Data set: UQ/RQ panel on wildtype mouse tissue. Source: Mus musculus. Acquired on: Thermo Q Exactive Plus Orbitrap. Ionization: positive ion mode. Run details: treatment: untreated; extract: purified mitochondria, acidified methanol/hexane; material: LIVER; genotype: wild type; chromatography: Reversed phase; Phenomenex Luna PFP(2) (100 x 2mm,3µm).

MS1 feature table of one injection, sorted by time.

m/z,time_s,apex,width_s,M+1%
884.2,419,1.3e4,6,76
623.6,419,1.3e4,7,-
644.5,419,4.3e4,12,48
766.5,419,3.8e4,8,-
626.7,419,2.2e4,6,52
983.8,419,1.9e4,12,75
947.7,420,7.5e4,26,65
612.6,420,6.2e4,7,56
957.8,420,4.9e4,12,68
628.5,420,4.1e4,39,41
915.7,420,3.3e4,9,-
616.6,420,2.9e4,7,-
669.6,420,2.5e4,22,34
716.6,420,2.5e4,6,-
780.6,420,1.4e4,56,-
632.6,421,4.3e4,18,-
974.8,421,2.4e4,14,-
829.7,421,1.5e4,4,-
927.8,421,3.6e4,10,-
952.8,422,3.8e4,11,79
979.9,422,1.5e4,9,-
903.8,422,1.3e4,4,77
668.6,422,6.4e4,6,-
973.8,422,4.2e4,14,-
702.4,422,2.7e4,11,-
978.9,422,1.5e4,12,-
650.6,423,3.5e4,25,47
626.7,423,2.5e4,10,49
805.7,423,1.7e4,6,-
624.6,423,1.3e4,8,-
832.6,423,1.3e4,62,-
628.5,424,3.7e4,5,-
613.6,424,2.4e4,4,-
714.6,424,1.7e4,5,50
760.6,424,1.6e4,22,-
928.8,424,1.5e4,4,-
654.6,424,1.5e4,10,-
787.6,424,1.4e4,14,-
603.5,425,8.4e4,2,-
644.5,425,3.5e4,7,-
805.7,425,2.9e4,5,62
726.5,425,2.0e4,27,-
618.6,425,1.8e4,11,45
657.5,425,1.3e4,4,-
610.6,426,3.6e4,7,-
855.8,426,1.3e4,6,-
800.7,426,1.3e4,5,-
632.6,427,3.2e4,4,-
613.6,427,2.7e4,5,-
914.8,428,1.6e4,12,-
927.8,429,2.9e4,5,54
781.7,429,1.5e4,11,69
681.5,429,5.8e4,20,-
610.6,429,4.1e4,15,58
688.5,429,2.9e4,20,-
744.6,429,1.7e4,6,-
776.8,429,1.5e4,10,-
684.2,429,1.5e4,42,-
627.7,429,1.3e4,6,-
603.5,430,9.7e4,9,-
909.7,430,8.6e4,19,61
612.6,430,5.8e4,11,-
888.8,430,5.3e4,9,-
668.6,430,4.7e4,4,-
644.5,430,3.9e4,14,-
943.7,430,2.5e4,12,-
915.7,430,2.0e4,4,69
700.5,430,1.4e4,6,-
703.5,430,1.3e4,7,-
884.7,432,4.7e4,10,-
862.8,432,4.4e4,9,63
889.8,432,2.7e4,9,83
638.6,432,2.9e4,4,-
626.5,433,2.3e4,2,-
883.7,433,6.8e4,12,-
668.6,433,4.7e4,9,-
910.7,433,4.4e4,12,-
702.5,433,2.2e4,14,60
864.8,433,1.5e4,11,-
656.5,433,1.5e4,7,-
629.5,433,1.4e4,5,-
652.6,433,1.4e4,10,-
738.5,433,1.3e4,7,-
640.6,434,2.5e4,12,-
848.8,434,1.9e4,8,-
841.7,434,1.7e4,29,-
632.6,435,3.7e4,14,47
702.5,435,2.6e4,19,-
700.5,435,1.4e4,4,-
610.7,436,3.5e4,4,-
908.7,436,2.2e4,24,-
688.6,436,2.1e4,4,-
915.7,436,2.1e4,7,-
836.8,436,1.5e4,9,61
858.7,436,1.4e4,26,-
766.6,437,3.1e4,3,-
638.6,437,2.7e4,4,54
615.6,437,6.0e4,4,-
656.5,437,1.6e4,7,-
853.7,437,1.6e4,5,-
